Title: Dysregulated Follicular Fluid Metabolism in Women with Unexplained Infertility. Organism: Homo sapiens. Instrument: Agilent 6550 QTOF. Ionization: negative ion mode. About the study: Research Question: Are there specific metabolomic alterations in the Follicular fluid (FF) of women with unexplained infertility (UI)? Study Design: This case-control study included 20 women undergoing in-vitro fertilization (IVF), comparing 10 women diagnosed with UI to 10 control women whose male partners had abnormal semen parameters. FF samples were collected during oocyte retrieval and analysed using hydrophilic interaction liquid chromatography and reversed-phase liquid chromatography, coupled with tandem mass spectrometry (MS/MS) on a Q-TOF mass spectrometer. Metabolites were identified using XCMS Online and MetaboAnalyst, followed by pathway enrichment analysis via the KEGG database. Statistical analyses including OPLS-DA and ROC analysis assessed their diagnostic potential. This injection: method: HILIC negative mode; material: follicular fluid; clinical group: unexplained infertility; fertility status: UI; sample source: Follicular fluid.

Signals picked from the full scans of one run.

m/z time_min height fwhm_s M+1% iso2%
637.0650 17.86 5.1e2 17 - -
638.9909 17.86 5.1e2 11 - -
195.9720 17.87 9.5e2 144 - -
739.0095 17.87 7.1e2 8 - -
821.0179 17.87 6.1e2 18 - -
625.0058 17.87 6.0e2 43 - -
677.0011 17.87 5.5e2 16 - -
983.0147 17.87 5.4e2 16 - -
729.0035 17.87 4.8e2 18 - -
987.0282 17.87 4.7e2 12 - -
829.0147 17.92 5.7e2 22 - -
774.9915 17.92 5.6e2 10 - -
955.0140 17.92 5.4e2 12 - -
401.1715 17.92 5.2e2 38 - -
327.1913 17.95 8.4e2 12 - -
769.0102 17.95 6.6e2 35 - -
699.0048 17.95 6.3e2 68 - -
945.0079 17.95 6.2e2 36 - -
415.1349 17.95 5.9e2 17 - -
921.0054 17.95 5.0e2 19 - -
397.2252 17.95 5.0e2 17 - -
722.0959 17.95 4.8e2 23 - -
937.0196 17.95 4.1e2 12 - -
731.0151 18.00 8.0e2 36 - -
827.0145 18.00 7.4e2 19 - -
802.1293 18.00 7.0e2 138 - -
839.0069 18.00 6.9e2 21 - -
375.0972 18.00 6.7e2 14 - -
675.0056 18.00 6.5e2 42 - -
629.3758 18.00 6.0e2 32 - -
678.9894 18.00 5.9e2 24 - -
765.0080 18.00 5.9e2 21 - -
684.9981 18.00 5.8e2 22 - -
465.2922 18.00 5.7e2 38 - -
623.0000 18.00 5.7e2 29 - -
979.0119 18.00 5.6e2 21 - -
777.0111 18.00 5.0e2 11 - -
868.9985 18.00 5.0e2 18 - -
789.0143 18.00 5.0e2 34 - -
667.0026 18.00 4.8e2 24 - -
